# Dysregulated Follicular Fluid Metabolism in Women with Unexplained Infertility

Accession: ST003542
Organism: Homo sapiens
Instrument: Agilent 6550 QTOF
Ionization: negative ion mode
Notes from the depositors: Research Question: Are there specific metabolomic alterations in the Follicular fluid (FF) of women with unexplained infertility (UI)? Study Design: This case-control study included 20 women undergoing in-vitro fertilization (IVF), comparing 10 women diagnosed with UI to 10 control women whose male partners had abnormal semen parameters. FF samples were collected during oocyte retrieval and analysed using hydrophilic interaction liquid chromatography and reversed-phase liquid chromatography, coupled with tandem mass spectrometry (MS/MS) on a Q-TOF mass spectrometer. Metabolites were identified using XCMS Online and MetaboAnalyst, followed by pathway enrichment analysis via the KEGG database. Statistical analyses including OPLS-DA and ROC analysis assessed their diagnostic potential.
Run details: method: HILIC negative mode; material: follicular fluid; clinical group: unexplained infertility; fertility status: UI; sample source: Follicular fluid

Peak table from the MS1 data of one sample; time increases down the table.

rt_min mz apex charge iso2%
1.60 177.8439 2.0e3 - -
1.60 278.9176 2.0e3 - -
1.60 161.8463 1.8e3 - -
1.60 284.9349 1.5e3 - -
1.60 410.9682 1.4e3 - -
1.60 260.9422 1.3e3 - -
1.66 142.0648 5.5e3 1 -
1.66 166.0129 4.0e3 - -
1.66 186.0542 1.4e3 - -
1.66 209.8331 1.3e3 - -
1.70 286.0584 5.9e3 - -
1.76 146.0453 3.3e5 1 1
1.76 102.0552 5.2e4 - -
1.76 128.0345 5.0e4 - -
1.76 204.0027 3.0e4 - -
1.76 225.9849 2.3e4 - -
1.76 482.1007 9.7e3 1 10
1.76 205.9987 9.4e3 - -
1.76 219.9684 7.9e3 - -
1.76 227.9821 6.6e3 - -
1.76 283.9429 3.3e3 - -
1.76 266.0007 3.0e3 - -
1.76 221.9652 2.1e3 - -
1.76 229.9972 2.1e3 - -
1.76 526.0632 1.7e3 - -
1.83 504.0820 3.7e3 - -
1.83 584.1895 2.3e3 - -
1.87 218.1019 2.8e3 - -
1.90 795.1769 2.9e3 - -
1.90 207.8354 2.6e3 - -
1.90 163.8421 1.4e3 - -
1.91 144.8685 4.1e3 - -
1.96 128.8908 1.3e3 - -
1.96 225.9075 1.3e3 - -
2.00 160.9968 3.9e3 - -
2.00 162.9952 1.8e3 - -
2.00 141.8675 1.4e3 - -
2.00 229.0693 1.4e3 - -
2.00 222.9691 1.2e3 - -
2.03 227.9038 1.4e4 1 63
2.03 103.0389 7.9e3 - -
2.03 171.0240 2.9e3 - -
2.03 604.1191 2.3e3 1 17
2.03 215.0716 2.0e3 - -
2.03 231.8965 1.3e3 - -
2.05 130.8875 1.3e3 - -
2.07 146.8655 4.6e3 - -
2.07 148.8623 1.9e3 - -
2.15 610.0585 1.3e3 - -
2.18 735.0454 1.8e3 - -
2.22 386.0940 1.5e3 1 -
2.26 308.0970 8.6e3 1 -
2.26 154.8982 3.0e3 - -
2.26 366.0551 2.2e3 - -
2.26 156.8949 2.1e3 - -
2.26 200.8040 2.1e3 - -
2.29 774.1981 3.3e3 - -
2.35 796.1797 1.2e3 1 -
2.37 729.0307 1.4e3 - -
2.40 775.1957 1.6e3 - -
2.40 731.0288 1.3e3 - -
2.47 199.8041 7.5e4 - -
2.47 677.0878 7.2e3 1 16
2.47 558.1739 3.1e3 1 12
2.49 338.1160 1.9e3 1 -
2.55 655.1066 2.7e4 - -
2.57 265.8478 1.3e3 - -
2.61 773.1954 9.2e3 - -
2.61 494.1114 1.2e3 - -
2.64 436.1532 3.1e3 1 11
2.66 656.1082 8.0e3 - -
2.66 185.0554 1.3e3 - -
2.69 636.1224 3.5e3 - -
2.74 634.1274 2.8e4 - -
2.74 166.9235 1.3e3 - -
2.75 672.0694 2.4e3 - -
2.75 154.9271 2.1e3 - -
2.75 203.7982 1.7e3 - -
2.77 657.1034 4.1e3 - -
2.81 223.8373 2.2e3 - -
2.81 673.0647 1.9e3 - -
2.81 263.8509 1.5e3 - -
2.84 425.0786 3.5e3 1 14
2.86 731.0983 2.3e3 - -
2.86 664.0552 2.0e3 - -
2.88 635.1218 1.6e4 - -
2.88 671.0733 6.4e3 - -
2.89 633.1261 1.3e5 - -
2.89 649.0917 1.6e4 1 18
2.89 641.1082 1.3e3 - -
2.94 614.1438 1.4e4 - -
3.01 305.0673 3.1e3 - -
3.01 700.0318 2.5e3 1 -
3.01 306.0731 2.4e3 - -
3.06 615.1412 4.3e3 - -
3.06 652.0969 2.1e3 - -
3.06 217.8503 1.3e3 - -
3.06 247.0416 1.3e3 - -
3.06 674.0621 1.2e3 - -
3.08 611.1452 6.6e5 1 12
3.09 665.0613 2.6e3 - -
3.09 753.0791 1.7e3 - -
3.09 702.0292 1.3e3 - -
3.09 386.0953 1.2e3 2 -
3.14 371.9046 1.2e3 - -
3.17 205.9524 1.4e3 - -
3.21 132.0291 2.6e4 1 -
3.21 211.9692 1.4e3 - -
3.21 373.9021 1.3e3 - -
3.25 189.9864 1.9e3 - -
3.25 115.0027 1.3e3 - -
3.35 454.1275 1.9e3 1 -
3.39 425.0797 3.1e4 1 10
3.39 447.0610 5.3e3 1 -
3.39 458.0899 1.7e3 - -
3.39 304.0597 1.3e3 - -
3.43 272.0879 1.3e3 - -
3.48 217.0815 1.8e3 - -
3.49 128.0340 1.6e3 - -
3.72 196.8101 3.2e3 - -
3.77 198.8071 3.9e3 - -
3.80 201.8010 1.5e4 1 -
4.01 174.9546 5.4e3 - -
4.02 195.8104 1.4e5 - -
4.02 178.9764 1.4e3 - -
4.06 193.8143 7.9e3 - -
4.07 197.8073 1.6e5 - -
4.16 125.8722 1.8e3 - -
4.16 124.8901 1.2e3 - -
4.23 259.1296 1.2e3 - -
4.25 145.0601 2.7e3 - -
4.25 157.0086 2.4e3 - -
4.27 274.1032 2.5e4 1 2
4.27 128.0341 4.6e3 1 -
4.27 296.0846 4.5e3 - -
4.27 218.9815 2.7e3 - -
4.27 256.0928 2.7e3 - -
4.27 215.8850 1.4e3 - -
4.31 146.9812 4.9e3 - -
4.34 187.0411 1.1e5 1 2
4.34 201.0366 1.7e4 1 3
4.34 307.0333 6.4e3 1 -
4.34 263.0068 3.9e3 - -
4.34 148.9789 2.2e3 - -
4.34 231.9658 2.0e3 - -
4.34 232.9747 1.4e3 - -
4.36 186.0445 2.3e4 - -
4.36 252.9783 3.9e3 - -
4.36 203.0126 2.4e3 - -
4.36 221.0102 2.2e3 - -
4.36 254.9758 1.4e3 - -
4.36 178.9197 1.4e3 - -
4.39 115.0193 3.5e3 - -
4.39 205.0154 1.6e3 - -
4.44 198.9241 1.2e3 - -
4.46 208.9545 1.5e3 - -
4.65 213.8879 2.3e3 - -
4.68 122.8932 3.7e3 - -
4.68 159.8590 2.7e3 - -
4.72 164.9265 1.6e3 - -
4.74 178.9767 1.2e3 - -
4.80 159.1012 1.2e3 - -
4.85 157.8618 3.7e3 - -
4.85 201.0566 1.4e3 - -
4.92 103.0391 1.2e4 1 -
4.97 195.0499 6.6e3 - -
5.21 259.8148 1.9e3 - -
5.24 174.9548 5.2e3 - -
5.36 191.0555 1.5e3 - -
5.48 259.8129 1.5e3 - -
5.53 117.0547 1.0e4 1 -
5.53 145.0496 1.3e3 - -
5.71 135.0288 1.0e4 1 -
5.71 132.8667 8.0e3 - -
5.71 136.8619 3.4e3 - -
5.71 105.0186 1.5e3 - -
5.74 134.8647 9.0e3 - -
6.19 163.8393 1.3e3 - -
6.21 184.8754 1.1e3 - -
6.28 309.1695 1.8e3 - -
6.35 131.0707 1.1e3 - -
6.39 654.2731 4.7e3 - -
6.46 643.2412 6.2e3 1 37
6.52 607.2650 1.5e4 1 9
6.53 655.2771 1.3e3 - -
6.55 653.2703 1.2e4 - -
6.62 193.0858 2.6e3 - -
6.70 368.0577 2.0e3 1 -
6.85 161.8422 1.2e3 - -
7.03 158.8456 3.1e3 - -
7.11 193.0828 1.2e3 - -
7.17 117.0180 1.4e3 - -
7.30 194.0819 1.4e3 - -
7.62 164.8350 1.2e4 - -
7.62 293.1746 1.8e3 - -
7.64 160.8411 4.0e4 - -
7.67 162.8381 3.7e4 - -
7.70 165.0390 1.3e3 - -
7.75 221.1168 1.6e3 - -
7.87 187.0961 2.5e3 - -
7.96 129.0543 1.6e3 - -
8.17 166.8322 1.5e3 - -
8.30 189.0387 4.4e3 - -
8.34 345.0796 1.3e3 - -
8.51 345.0779 1.7e3 - -
8.86 163.8388 1.2e3 - -
8.93 184.8752 1.2e3 - -
8.94 364.0962 2.5e3 1 -
8.99 169.0104 1.2e3 - -
9.01 129.0366 1.7e3 - -
9.13 128.0342 1.9e4 - -
9.13 223.8383 1.4e3 - -
9.32 259.8148 2.5e3 - -
9.39 180.9894 1.2e3 - -
9.43 170.8322 2.9e4 - -
9.46 172.8297 2.4e4 - -
9.52 174.8275 1.1e4 1 -
9.52 169.0097 1.7e3 - -
9.65 176.8252 3.4e3 - -
9.80 193.0352 1.4e3 - -
9.83 168.8351 1.9e4 - -
9.99 173.8299 2.0e3 - -
10.03 174.0392 4.2e3 - -
10.03 171.8322 2.4e3 - -
10.16 206.0240 1.2e3 - -
10.20 223.8383 1.5e3 - -
10.21 404.1273 9.7e3 1 8
10.21 206.0276 1.1e3 - -
10.25 263.0858 2.0e4 1 7
10.26 184.0969 1.3e3 - -
10.38 291.0078 1.2e3 - -
10.54 263.0938 1.8e4 - -
10.54 236.9927 1.5e3 - -
10.55 145.0606 5.3e3 - -
10.55 248.9748 2.0e3 - -
10.73 175.0413 3.2e3 - -
10.74 172.9901 7.6e3 - -
10.76 291.0052 1.5e3 - -
10.76 163.0021 1.3e3 - -
10.76 133.0133 1.2e3 - -
10.78 248.9952 1.5e3 - -
10.81 175.0369 2.3e3 - -
10.84 176.0380 1.8e3 - -
10.84 280.9880 1.2e3 - -
10.90 258.9986 1.2e3 - -
10.90 294.9828 1.2e3 - -
10.96 163.0019 1.4e3 - -
10.98 186.9943 1.2e3 - -
11.00 228.9906 1.5e3 - -
11.01 166.9941 1.3e3 - -
11.03 223.8379 1.6e3 - -
11.03 249.0609 1.3e3 - -
11.05 391.2835 1.8e3 1 -
11.05 262.9970 1.3e3 - -
11.10 220.9840 1.3e3 - -
11.12 176.9978 1.2e3 - -
11.22 249.0381 1.4e3 - -
11.29 244.9850 1.8e3 - -
11.32 326.9931 1.3e3 - -
11.32 323.0085 1.3e3 - -
11.34 236.9915 2.2e3 - -
11.34 193.0339 1.3e3 - -
11.34 258.9207 1.3e3 - -
11.34 190.9946 1.3e3 - -
11.36 180.9884 5.6e3 - -
11.36 181.0489 3.9e3 - -
11.37 232.9824 1.3e3 - -
11.39 244.9873 2.0e3 - -
11.39 281.0028 1.4e3 - -
11.41 247.0308 2.2e3 - -
11.41 291.0061 2.1e3 - -
11.41 170.9878 1.3e3 - -
11.42 230.9868 3.8e3 - -
11.44 294.9850 1.2e3 - -
11.50 194.9878 2.3e3 - -
11.52 236.9872 1.8e3 - -
11.53 193.0342 1.6e3 - -
11.55 167.8353 1.4e3 - -
11.57 306.9971 1.2e3 - -
11.58 266.9887 1.8e3 - -
11.58 249.0360 1.2e3 - -
11.60 247.0339 2.2e3 - -
11.60 294.9910 1.3e3 - -
11.62 564.3294 1.2e3 - -
11.63 248.9949 2.2e3 - -
11.63 209.0812 1.3e3 - -
11.69 267.0709 1.9e3 - -
11.69 464.0029 1.6e3 - -
11.69 249.0383 1.3e3 - -
11.71 130.9913 3.8e3 - -
11.71 142.9915 1.9e3 - -
11.71 373.0105 1.2e3 - -
11.74 214.9928 1.5e3 - -
11.76 226.9931 2.3e3 - -
11.76 268.9908 2.3e3 - -
11.76 317.0973 1.6e3 - -
11.76 306.9940 1.2e3 - -
11.78 308.0971 2.2e3 - -
11.78 154.9918 1.9e3 - -
11.78 258.9951 1.8e3 - -
11.78 228.9904 1.7e3 - -
11.78 166.9931 1.4e3 - -
11.78 174.9998 1.3e3 - -
11.78 182.9890 1.3e3 - -
11.80 198.9973 1.4e3 - -
11.81 216.9894 2.2e3 - -
11.81 286.9920 1.2e3 - -
11.85 347.2210 3.3e3 - -
11.85 169.8329 2.1e3 - -
11.85 341.0012 2.1e3 - -
11.85 274.9938 1.5e3 - -
11.89 178.9930 1.5e3 - -
11.89 298.9929 1.2e3 - -
11.91 175.0392 3.4e3 - -
11.91 326.9898 1.6e3 - -
11.91 280.9934 1.2e3 - -
11.93 192.9885 5.1e3 - -
11.96 447.0530 2.7e3 - -
11.96 301.0065 1.3e3 - -
11.96 210.9763 1.2e3 - -
11.96 304.9921 1.2e3 - -
11.98 247.0301 2.8e3 - -
11.98 218.9950 1.7e3 - -
11.98 256.9972 1.2e3 - -
11.98 132.9914 1.2e3 - -
12.01 242.9856 4.1e3 - -
12.01 194.9872 1.9e3 - -
12.01 212.9953 1.5e3 - -
12.01 323.0044 1.3e3 - -
12.05 215.0527 1.3e3 - -
12.10 264.9904 2.1e3 - -
12.10 358.9951 1.4e3 - -
12.12 540.3290 1.0e4 1 -
12.12 480.3078 3.3e3 1 -
12.12 162.9993 3.1e3 - -
12.12 226.9936 2.0e3 - -
12.12 208.9850 1.3e3 - -
12.14 254.9865 2.7e3 1 -
12.14 244.1190 1.3e3 - -
12.14 431.3145 1.2e3 - -
12.15 276.9916 2.4e3 - -
12.15 351.0023 1.2e3 - -
12.17 214.9929 1.5e3 - -
12.19 291.0049 2.1e3 - -
12.19 218.9971 1.5e3 - -
12.22 116.9947 2.6e3 - -
12.22 284.9971 1.3e3 - -
12.22 326.0273 1.1e3 - -
12.26 224.9950 2.3e3 - -
12.26 194.9883 2.0e3 - -
12.26 240.9943 1.2e3 - -
12.28 236.0919 1.4e3 - -
12.28 215.0485 1.3e3 - -
12.28 319.0007 1.3e3 - -
12.28 176.9979 1.2e3 - -
12.28 293.1780 1.2e3 - -
12.30 204.9883 4.2e3 - -
12.30 232.9838 1.7e3 - -
12.30 212.9969 1.2e3 - -
12.31 266.9876 1.7e3 - -
12.31 234.9902 1.3e3 - -
12.31 177.0189 1.2e3 - -
12.31 274.9912 1.2e3 - -
12.31 267.0077 1.2e3 - -
12.31 229.0080 1.2e3 - -
12.35 127.0387 3.7e3 - -
12.35 230.9922 1.7e3 - -
12.35 145.0600 1.6e3 - -
12.35 286.9956 1.5e3 - -
12.35 284.9994 1.4e3 - -
12.35 304.9890 1.3e3 - -
12.35 196.9929 1.2e3 - -
12.35 331.0003 1.2e3 - -
12.37 265.1463 2.9e3 1 -
12.37 309.2058 1.3e3 1 -
12.37 252.9913 1.3e3 - -
12.37 206.9882 1.2e3 - -
12.37 317.0014 1.2e3 - -
12.37 566.3456 1.2e3 - -
12.39 308.9966 2.1e3 - -
12.39 336.9934 1.2e3 - -
12.40 216.0869 1.7e3 - -
12.40 282.9937 1.3e3 - -
12.42 307.0027 1.5e3 - -
12.42 298.9939 1.4e3 - -
12.42 318.9960 1.3e3 - -
12.46 218.9933 1.8e3 - -
12.46 301.0008 1.3e3 - -
12.48 132.9919 1.3e3 - -
12.52 291.0049 1.7e3 - -
12.52 280.9966 1.2e3 - -
12.53 464.3001 4.1e3 1 -
12.53 262.9942 1.3e3 - -
12.55 187.0050 1.0e4 1 -
12.55 171.8312 1.7e3 - -
12.55 300.9961 1.4e3 - -
12.55 177.0187 1.2e3 - -
12.55 350.9993 1.2e3 - -
12.59 290.0863 2.3e3 - -
12.59 194.9890 1.3e3 - -
